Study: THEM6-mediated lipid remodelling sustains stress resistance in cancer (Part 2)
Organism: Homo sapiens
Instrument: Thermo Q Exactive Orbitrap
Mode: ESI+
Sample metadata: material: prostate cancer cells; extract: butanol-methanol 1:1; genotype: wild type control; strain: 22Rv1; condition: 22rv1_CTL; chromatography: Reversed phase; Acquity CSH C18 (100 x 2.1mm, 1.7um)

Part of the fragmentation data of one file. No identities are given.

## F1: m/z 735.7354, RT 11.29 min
88.1122,1.00 132.4461,0.02 708.4702,0.03

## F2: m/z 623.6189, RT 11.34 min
81.0698,0.03 145.9219,0.02 252.2687,0.10 253.2710,0.03 264.2687,1.00
265.2719,0.77 282.2789,0.05 283.2829,0.10 284.8864,0.03 408.8199,0.04
426.8284,0.03 488.7893,0.03 587.6038,0.03 605.6013,0.13

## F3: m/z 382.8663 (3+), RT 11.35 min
142.9482,0.08 164.9302,0.71 244.8962,0.07 262.9069,0.17 266.8785,0.45
284.8890,1.00 346.8447,0.05 364.8558,0.06 382.8656,0.02

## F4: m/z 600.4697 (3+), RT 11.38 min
133.0860,0.22 177.1122,0.07 217.1288,0.02 226.7421,0.02 284.8889,0.07
359.6204,0.03 386.8370,0.36 404.8480,1.00 415.2533,0.36 441.0317,0.03
465.6616,0.03 600.4693,0.06

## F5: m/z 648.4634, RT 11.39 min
252.2692,0.07 264.2404,0.02 264.2686,0.65 282.2791,0.11 441.2901,0.02
442.2991,0.02 616.2484,0.01 630.6183,0.07 648.4630,1.00

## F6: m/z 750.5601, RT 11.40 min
88.1122,1.00 151.1774,0.02

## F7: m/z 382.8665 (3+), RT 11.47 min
142.9483,0.09 164.9302,0.73 244.8965,0.06 262.9069,0.22 266.8785,0.45
284.8891,1.00 346.8463,0.04 364.8544,0.04 382.8649,0.04

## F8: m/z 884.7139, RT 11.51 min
66.6165,0.03 72.4010,0.04 94.7487,0.04 118.5042,0.04 142.5139,0.04
184.0734,1.00 193.3163,0.04 237.2042,0.04

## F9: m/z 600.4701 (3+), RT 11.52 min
133.0858,0.21 177.1117,0.06 284.8894,0.04 386.8370,0.29 404.8476,1.00
415.2540,0.41 502.8247,0.04 600.4626,0.06 819.5462,0.04 951.9899,0.04
1188.6754,0.04 1261.2955,0.04 1538.7649,0.04 1733.6624,0.04

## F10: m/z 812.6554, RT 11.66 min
109.1010,0.05 295.6934,0.06 336.0674,0.05 339.2896,1.00 362.2855,0.06
376.4015,0.05 474.3697,0.22 572.7169,0.06 712.7813,0.06 723.3231,0.07
797.6861,0.06

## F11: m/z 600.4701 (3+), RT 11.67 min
133.0857,0.17 177.1121,0.13 220.4623,0.02 221.1391,0.04 234.9032,0.03
257.0177,0.02 284.8885,0.07 327.2014,0.03 371.2310,0.04 373.4811,0.03
386.8361,0.37 404.8474,1.00 415.2542,0.41 461.3072,0.03

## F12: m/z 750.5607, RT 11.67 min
88.1122,1.00 89.9633,0.02 117.0283,0.03 736.8225,0.02
